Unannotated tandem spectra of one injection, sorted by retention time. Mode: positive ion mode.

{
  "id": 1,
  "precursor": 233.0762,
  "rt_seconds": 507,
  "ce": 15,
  "peaks": {"122.0267": 100, "195.0502": 73, "150.9080": 61, "160.1022": 49, "174.9731": 45, "233.0727": 32, "104.9514": 31, "133.8991": 28, "146.0899": 28, "165.9245": 28, "161.0635": 26, "149.8992": 24, "161.0784": 24, "192.0948": 22, "191.9071": 19, "161.0989": 18, "190.8703": 18}
}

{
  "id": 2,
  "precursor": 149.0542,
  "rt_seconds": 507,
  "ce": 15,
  "peaks": {"149.0535": 100, "107.0791": 80, "93.0399": 55, "68.0450": 39, "135.0903": 38, "105.0271": 34}
}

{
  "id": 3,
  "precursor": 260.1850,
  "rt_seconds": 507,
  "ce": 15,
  "peaks": {"207.0994": 100, "85.0216": 76, "218.9372": 63, "148.9316": 57, "181.0510": 52, "132.9019": 39, "150.8932": 35, "90.9511": 27, "244.1448": 25, "144.0951": 24, "201.1107": 21}
}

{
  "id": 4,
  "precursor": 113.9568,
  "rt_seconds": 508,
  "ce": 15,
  "peaks": {"114.0838": 100}
}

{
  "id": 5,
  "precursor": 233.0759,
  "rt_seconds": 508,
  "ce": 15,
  "peaks": {"210.8630": 100, "129.0529": 94, "168.1817": 78, "113.9812": 76, "199.0384": 68, "129.8665": 60, "93.0498": 58, "65.0895": 56, "130.1315": 55, "86.9973": 54, "201.0437": 52, "190.1037": 51, "202.9711": 48, "73.9297": 45, "158.1872": 45, "132.9019": 43, "72.9326": 42, "179.0848": 42, "192.8347": 42, "128.9396": 40, "183.0826": 40, "151.0530": 38}
}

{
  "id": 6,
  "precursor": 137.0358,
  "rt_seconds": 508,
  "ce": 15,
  "peaks": {"85.9583": 100, "107.8472": 45, "80.8833": 44, "98.9527": 24}
}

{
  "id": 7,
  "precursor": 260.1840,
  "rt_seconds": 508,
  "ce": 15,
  "peaks": {"128.9380": 100, "199.0379": 95, "215.1182": 87, "220.9311": 84, "85.0234": 60, "143.0641": 54, "200.9216": 54, "98.9557": 48, "105.0643": 44, "201.1131": 43, "151.9219": 34, "111.8861": 34, "84.9068": 34, "151.8358": 31, "84.9531": 29, "85.0197": 27}
}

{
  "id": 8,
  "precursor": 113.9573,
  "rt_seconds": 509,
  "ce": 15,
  "peaks": {"79.0674": 100}
}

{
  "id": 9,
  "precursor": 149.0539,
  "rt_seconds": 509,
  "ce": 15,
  "peaks": {"149.0557": 100, "105.0285": 70, "70.0574": 35, "77.0321": 23}
}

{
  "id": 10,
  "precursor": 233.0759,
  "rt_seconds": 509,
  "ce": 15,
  "peaks": {"88.0161": 100, "123.9539": 87, "176.0755": 83, "168.9199": 81, "197.0990": 74, "173.9350": 72, "222.1011": 45, "136.8708": 43, "160.1075": 38, "110.9195": 36}
}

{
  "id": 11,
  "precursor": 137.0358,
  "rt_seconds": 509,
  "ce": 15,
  "peaks": {"97.0358": 100, "127.1869": 49, "96.9538": 44}
}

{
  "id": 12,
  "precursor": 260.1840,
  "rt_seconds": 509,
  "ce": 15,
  "peaks": {"157.8920": 100, "111.8861": 96, "85.0217": 67, "56.0274": 46, "229.1752": 36, "176.9236": 34, "142.8976": 29, "260.1818": 24, "119.0254": 22, "217.0455": 22, "78.0265": 22, "161.1283": 13}
}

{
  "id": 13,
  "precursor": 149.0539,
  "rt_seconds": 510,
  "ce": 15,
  "peaks": {"95.6059": 100, "72.9218": 78}
}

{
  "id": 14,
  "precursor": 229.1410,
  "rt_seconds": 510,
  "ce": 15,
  "peaks": {"85.0210": 100, "150.9106": 15, "148.9832": 9, "224.9365": 9, "199.0403": 6}
}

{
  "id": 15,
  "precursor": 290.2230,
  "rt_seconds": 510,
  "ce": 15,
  "peaks": {"85.0215": 100, "86.0251": 43, "290.2235": 27, "144.0963": 20, "145.0993": 11, "84.0754": 10, "87.0264": 10, "230.1418": 8, "230.1466": 5, "229.1411": 5, "211.0622": 4, "144.0918": 4, "110.0993": 3, "127.1034": 3, "146.1037": 3, "251.0185": 3, "200.0923": 2, "87.0228": 2, "130.0730": 2, "85.0758": 2, "84.0817": 2}
}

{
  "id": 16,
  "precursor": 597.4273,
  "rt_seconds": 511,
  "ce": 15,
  "peaks": {"251.1245": 100, "310.2002": 54, "252.1279": 18, "311.2040": 6, "279.8680": 3}
}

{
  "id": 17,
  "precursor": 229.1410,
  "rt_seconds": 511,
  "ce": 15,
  "peaks": {"85.0204": 100, "85.0231": 39, "100.9291": 10, "197.1015": 9, "132.8979": 6, "190.8277": 4, "229.1405": 3}
}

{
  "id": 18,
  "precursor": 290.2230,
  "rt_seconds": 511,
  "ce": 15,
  "peaks": {"85.0216": 100, "86.0253": 54, "290.2236": 37, "145.0992": 25, "230.1447": 19, "144.0964": 18, "87.0263": 15, "128.1090": 6, "84.0748": 5, "231.1491": 4, "85.0762": 3, "60.0737": 3, "67.0481": 2, "231.1441": 2, "129.0696": 2}
}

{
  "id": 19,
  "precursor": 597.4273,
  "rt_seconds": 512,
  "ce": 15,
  "peaks": {"251.1240": 100, "310.1996": 35, "568.7136": 13, "311.2031": 12, "252.1283": 10, "314.1770": 4, "166.0788": 3, "107.0044": 3, "529.4979": 2}
}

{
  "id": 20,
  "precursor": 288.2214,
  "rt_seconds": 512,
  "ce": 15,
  "peaks": {"85.0217": 100, "288.2178": 91, "144.0964": 19, "229.1411": 16, "84.0738": 5, "86.0248": 4, "127.1059": 3}
}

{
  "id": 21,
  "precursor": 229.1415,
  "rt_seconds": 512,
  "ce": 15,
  "peaks": {"85.0220": 100, "132.8976": 15, "205.1948": 11, "146.9193": 9, "159.0421": 9, "109.0969": 6, "201.0425": 6, "210.2065": 6, "116.9381": 5, "128.0578": 5, "130.8903": 3}
}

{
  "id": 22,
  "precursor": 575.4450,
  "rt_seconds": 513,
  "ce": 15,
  "peaks": {"288.2173": 100, "289.2210": 16, "85.0213": 10, "229.1416": 6, "144.0963": 3}
}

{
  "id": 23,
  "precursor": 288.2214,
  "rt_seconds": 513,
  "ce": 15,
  "peaks": {"85.0215": 100, "288.2176": 96, "144.0963": 17, "229.1416": 14, "86.0249": 4, "84.0739": 3, "127.1055": 3, "129.0723": 2, "230.1446": 2}
}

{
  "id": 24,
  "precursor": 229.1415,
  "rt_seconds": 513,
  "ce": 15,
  "peaks": {"85.0221": 100, "214.0676": 16, "68.9250": 6, "168.9202": 6, "189.2147": 6, "128.9048": 4, "135.8661": 4, "150.9063": 4, "118.9134": 3, "141.0643": 3, "89.0507": 3}
}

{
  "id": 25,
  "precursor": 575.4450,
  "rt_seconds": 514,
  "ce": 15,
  "peaks": {"288.2175": 100, "289.2211": 16, "85.0217": 8, "229.1419": 6, "290.2218": 2}
}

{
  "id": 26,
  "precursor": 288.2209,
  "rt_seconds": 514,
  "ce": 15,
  "peaks": {"85.0217": 100, "288.2173": 94, "144.0962": 17, "229.1414": 15, "86.0252": 4, "84.0739": 3, "127.1061": 3, "230.1442": 2}
}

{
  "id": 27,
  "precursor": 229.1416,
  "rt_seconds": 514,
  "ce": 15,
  "peaks": {"85.0207": 100, "67.0481": 36, "150.9108": 28, "173.7919": 11, "142.9346": 10, "132.8968": 9, "110.0967": 9, "194.9741": 7, "184.0826": 6}
}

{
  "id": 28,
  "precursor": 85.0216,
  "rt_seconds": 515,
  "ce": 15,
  "peaks": {"85.0217": 100}
}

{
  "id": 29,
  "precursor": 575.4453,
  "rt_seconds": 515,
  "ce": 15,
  "peaks": {"288.2178": 100, "289.2208": 17, "85.0216": 11, "229.1406": 7, "290.2234": 2}
}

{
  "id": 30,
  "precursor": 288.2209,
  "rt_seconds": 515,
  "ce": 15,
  "peaks": {"85.0216": 100, "288.2173": 85, "144.0963": 16, "229.1417": 15, "86.0249": 5, "84.0739": 3, "127.1053": 3}
}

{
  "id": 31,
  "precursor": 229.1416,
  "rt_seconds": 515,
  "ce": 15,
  "peaks": {"85.0217": 100, "150.9075": 50, "90.9869": 36, "216.0856": 28, "100.9076": 25, "137.0747": 25, "210.9859": 24, "127.0685": 24, "154.0738": 16, "151.8991": 15, "133.9076": 10}
}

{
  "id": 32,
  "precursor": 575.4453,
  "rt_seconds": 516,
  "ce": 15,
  "peaks": {"288.2178": 100, "85.0223": 12, "289.2182": 8, "289.2247": 6, "229.1439": 4, "290.2246": 3, "229.1376": 3, "127.1047": 2}
}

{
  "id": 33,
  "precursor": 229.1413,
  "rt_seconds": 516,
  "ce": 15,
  "peaks": {"108.9984": 100, "85.0249": 47, "57.0264": 33, "90.9900": 27, "154.0769": 22, "90.9861": 21, "173.8924": 20, "126.9662": 14, "86.0891": 13, "172.0703": 12, "153.0636": 9, "97.9622": 7, "69.9742": 5, "87.0154": 5}
}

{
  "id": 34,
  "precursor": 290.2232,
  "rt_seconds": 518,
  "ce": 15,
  "peaks": {"86.0250": 100, "85.0211": 70, "290.2235": 44, "251.0180": 36, "144.1004": 29, "130.9183": 21, "251.8253": 19, "58.0593": 16, "103.0887": 16, "252.0207": 15, "199.0809": 15, "129.9467": 14, "123.0041": 14, "178.0762": 13, "165.0753": 12, "191.9434": 12, "211.0598": 11, "178.1176": 11, "84.0742": 11, "219.8954": 10, "164.9124": 9, "145.1140": 9}
}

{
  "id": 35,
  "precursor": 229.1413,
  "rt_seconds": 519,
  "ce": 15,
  "peaks": {"90.9874": 100, "119.0688": 66, "84.9531": 60, "141.0662": 20, "161.9644": 20, "132.8968": 19, "219.1765": 17, "108.9988": 15, "129.0621": 12, "110.0079": 9, "171.9484": 8}
}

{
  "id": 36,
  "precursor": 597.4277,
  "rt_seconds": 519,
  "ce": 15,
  "peaks": {"251.1281": 100, "310.2010": 49, "561.2897": 35, "310.2074": 34, "199.0146": 26, "288.2195": 18, "310.6624": 15, "558.2640": 12, "425.6973": 9, "449.9933": 9, "418.1228": 7, "253.0925": 7, "457.2443": 6}
}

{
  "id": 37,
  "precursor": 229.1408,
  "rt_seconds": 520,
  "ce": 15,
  "peaks": {"109.0010": 100, "201.0456": 100, "112.9080": 91, "145.0597": 87, "211.1001": 80, "132.8994": 70, "157.0069": 69, "187.0923": 56, "118.9143": 50, "99.8522": 48, "170.9910": 46, "215.2625": 37}
}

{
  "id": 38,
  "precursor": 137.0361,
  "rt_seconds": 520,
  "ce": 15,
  "peaks": {"135.3877": 100, "91.0468": 47}
}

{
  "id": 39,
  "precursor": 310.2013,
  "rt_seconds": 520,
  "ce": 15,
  "peaks": {"147.9417": 100, "210.8808": 62, "248.1362": 52, "164.8816": 49, "162.9090": 46, "220.8169": 43, "135.0762": 36, "186.8970": 35, "129.9864": 33, "279.1368": 33, "158.9935": 32, "174.8951": 31, "307.0744": 31, "250.8984": 28, "223.7749": 27, "209.8739": 24, "156.8883": 22, "192.0666": 22, "213.9395": 20, "181.0044": 16, "290.8724": 15, "203.0459": 13}
}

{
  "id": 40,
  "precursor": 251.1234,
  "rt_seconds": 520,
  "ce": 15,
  "peaks": {"191.9694": 100, "185.8193": 95, "179.0700": 77, "152.0267": 75, "225.8634": 67, "131.9264": 57, "211.1352": 47, "129.9452": 43, "214.0719": 40, "155.0551": 35, "240.2257": 35, "132.8981": 33, "159.9927": 33, "195.7686": 27, "127.9530": 25, "149.8997": 25, "168.8825": 25}
}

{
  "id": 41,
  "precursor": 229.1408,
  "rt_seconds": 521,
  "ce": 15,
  "peaks": {"166.9978": 100, "132.9024": 79, "174.9073": 73, "170.9940": 55, "108.9989": 42, "130.9187": 42, "183.8834": 42, "229.1438": 39, "203.1025": 32, "130.0706": 30, "116.9393": 20}
}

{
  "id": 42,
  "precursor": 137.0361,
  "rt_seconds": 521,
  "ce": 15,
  "peaks": {"98.9532": 100, "96.9552": 89, "55.9263": 84}
}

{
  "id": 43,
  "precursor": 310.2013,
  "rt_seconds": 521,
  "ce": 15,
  "peaks": {"240.2234": 100, "251.8978": 97, "228.8890": 80, "250.1761": 77, "192.9349": 73, "144.9138": 70, "112.8928": 67, "170.0734": 65, "254.1852": 62, "162.0515": 60, "230.8858": 58, "56.9594": 52, "162.9201": 48, "211.8698": 48, "156.8832": 43, "104.9699": 42, "120.9595": 40, "209.8715": 33, "226.2480": 30, "133.9243": 23, "230.8779": 22}
}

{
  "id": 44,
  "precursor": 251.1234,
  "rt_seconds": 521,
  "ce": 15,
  "peaks": {"177.0429": 100, "182.0775": 51, "181.0513": 49, "167.1373": 46, "167.0836": 43, "107.0790": 40, "132.8994": 35, "96.9297": 32, "225.7814": 31, "212.9182": 27, "126.9276": 25, "165.0523": 19, "151.9355": 18, "172.9818": 18}
}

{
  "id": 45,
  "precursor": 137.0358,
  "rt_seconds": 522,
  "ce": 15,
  "peaks": {"98.9573": 100, "85.6079": 49, "96.9545": 33, "54.5116": 25, "115.2228": 25}
}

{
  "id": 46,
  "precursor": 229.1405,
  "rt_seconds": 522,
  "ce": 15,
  "peaks": {"156.1404": 100, "159.1079": 92, "80.9383": 59, "176.8189": 51, "114.9657": 51, "174.1190": 44, "229.1372": 43, "169.0786": 39, "85.0213": 34, "144.0758": 34, "125.0103": 33, "155.0806": 31, "108.9993": 26, "167.0413": 25, "209.0440": 25}
}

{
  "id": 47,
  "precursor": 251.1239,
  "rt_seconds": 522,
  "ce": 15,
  "peaks": {"235.0442": 100, "118.9941": 89, "137.9579": 83, "172.8557": 83, "124.9829": 42, "224.1454": 41, "236.0217": 31, "132.8999": 30, "154.0645": 26, "169.0927": 26}
}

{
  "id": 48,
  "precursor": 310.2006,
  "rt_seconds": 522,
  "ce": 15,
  "peaks": {"282.2225": 100, "156.8865": 31, "197.7638": 27, "209.8707": 21, "109.9600": 20, "230.9015": 13, "156.9743": 12, "254.9016": 12, "112.9863": 12, "154.9906": 12, "162.9662": 12, "210.8770": 11, "109.9754": 10, "228.0088": 10, "118.9437": 9, "230.0878": 8, "256.2689": 8, "193.1168": 6, "262.8967": 6, "255.1853": 6, "195.0416": 6, "218.0704": 6}
}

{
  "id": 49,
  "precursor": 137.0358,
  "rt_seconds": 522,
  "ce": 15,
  "peaks": {"98.9550": 100, "97.1993": 54}
}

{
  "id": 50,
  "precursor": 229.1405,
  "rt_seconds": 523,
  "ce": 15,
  "peaks": {"85.0226": 100, "90.9890": 87, "132.8994": 76, "130.9187": 48, "140.9915": 46, "174.1252": 39, "212.0231": 34, "130.9012": 31, "157.0375": 29, "106.9479": 28, "129.8991": 24, "214.8266": 21, "173.9260": 19, "111.8780": 16}
}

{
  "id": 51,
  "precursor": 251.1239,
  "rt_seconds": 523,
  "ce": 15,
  "peaks": {"119.8711": 100, "128.9415": 73, "151.8600": 70, "191.1798": 70, "209.1172": 70, "240.1729": 65, "148.0247": 59, "243.8999": 57, "222.0879": 44, "226.1402": 44, "130.9192": 33, "172.8594": 33, "174.0051": 33, "122.0880": 24}
}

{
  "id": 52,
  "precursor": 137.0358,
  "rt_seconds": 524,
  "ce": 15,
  "peaks": {"96.9555": 100, "56.6442": 42, "97.1681": 32, "98.9545": 25}
}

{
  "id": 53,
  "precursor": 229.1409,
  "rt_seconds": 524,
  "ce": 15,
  "peaks": {"181.0962": 100, "186.1643": 85, "127.9258": 82, "191.9343": 82, "229.1422": 69, "222.1866": 64, "85.0237": 51, "148.9869": 49, "130.9221": 41, "180.8912": 38, "109.0007": 31, "137.0076": 30, "100.9074": 25, "186.8753": 25, "115.9581": 23, "130.9164": 17}
}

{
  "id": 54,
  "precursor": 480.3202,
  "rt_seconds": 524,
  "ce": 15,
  "peaks": {"480.3197": 100, "386.4260": 72, "319.2047": 53, "291.2070": 40, "367.1686": 38, "151.0466": 25, "320.2106": 24, "462.3116": 23, "144.0965": 21, "270.7509": 18, "138.9563": 18, "221.1300": 18, "292.2140": 18, "69.0597": 18, "176.9673": 17, "442.1939": 17, "54.9025": 16, "58.0610": 14, "231.2727": 14, "447.9783": 14, "235.1452": 14, "459.3318": 13}
}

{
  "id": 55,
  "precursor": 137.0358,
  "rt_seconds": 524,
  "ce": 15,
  "peaks": {"97.9633": 100, "115.0502": 54, "132.9910": 43}
}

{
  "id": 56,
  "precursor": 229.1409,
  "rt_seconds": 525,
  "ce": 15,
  "peaks": {"130.9208": 100, "118.0658": 78, "115.0478": 45, "165.0571": 41, "147.8517": 40, "132.9015": 34, "148.9863": 34, "148.9277": 34, "150.9105": 28, "135.8664": 26, "132.8971": 19}
}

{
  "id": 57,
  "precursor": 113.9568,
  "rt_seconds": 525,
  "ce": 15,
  "peaks": {"91.0481": 100}
}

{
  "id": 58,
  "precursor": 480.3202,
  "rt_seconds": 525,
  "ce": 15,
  "peaks": {"480.3196": 100, "319.2052": 55, "320.2078": 43, "144.0958": 31, "291.2069": 27, "107.0789": 25, "358.7956": 20, "324.1095": 18, "97.0935": 15, "266.7948": 13, "83.0806": 13, "109.0946": 12, "138.1296": 12, "296.2625": 11, "464.3056": 11, "68.8913": 11, "137.0318": 10, "319.9929": 10, "205.1130": 10, "321.2060": 9, "163.1125": 9, "191.9101": 9}
}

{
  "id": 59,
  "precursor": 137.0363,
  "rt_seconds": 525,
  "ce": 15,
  "peaks": {"96.9570": 100, "133.8952": 47, "98.9567": 38, "98.9944": 33}
}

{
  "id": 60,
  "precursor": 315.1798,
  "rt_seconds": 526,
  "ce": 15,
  "peaks": {"315.1787": 100, "219.9905": 16, "215.0605": 7, "301.0482": 6, "312.0050": 6, "85.0197": 6, "252.8131": 6, "235.1063": 5, "274.9750": 5, "218.9498": 4, "71.0788": 3, "73.9370": 3, "190.9546": 3, "181.2027": 3, "89.0610": 3, "294.7978": 3, "147.9924": 3, "281.9756": 2}
}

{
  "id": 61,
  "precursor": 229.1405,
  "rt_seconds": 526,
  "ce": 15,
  "peaks": {"130.9187": 100, "176.9208": 95, "223.2596": 71, "128.0559": 69, "222.9853": 68, "113.9579": 58, "144.0684": 58, "217.1738": 54, "202.0757": 53, "181.9605": 49, "129.0597": 49, "146.8924": 47, "130.8939": 32, "132.9014": 32, "132.9118": 32, "116.9271": 29, "172.9182": 25}
}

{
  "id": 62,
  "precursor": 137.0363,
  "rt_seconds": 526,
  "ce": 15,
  "peaks": {"134.0111": 100, "119.9543": 46, "137.0334": 34, "101.0205": 32}
}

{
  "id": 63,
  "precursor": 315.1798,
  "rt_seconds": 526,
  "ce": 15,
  "peaks": {"315.1799": 100, "185.8886": 9, "124.9853": 6, "235.0443": 6, "83.0790": 5, "186.8927": 5, "283.1317": 4, "85.0932": 4, "281.2151": 4, "232.8878": 4, "54.0780": 4, "172.8566": 4, "274.2885": 4, "199.1337": 4, "209.8705": 3, "117.0636": 3, "300.0996": 3, "266.2781": 3, "159.0817": 3, "200.8348": 3, "235.1101": 2}
}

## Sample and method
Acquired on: Waters SYNAPT G2-S
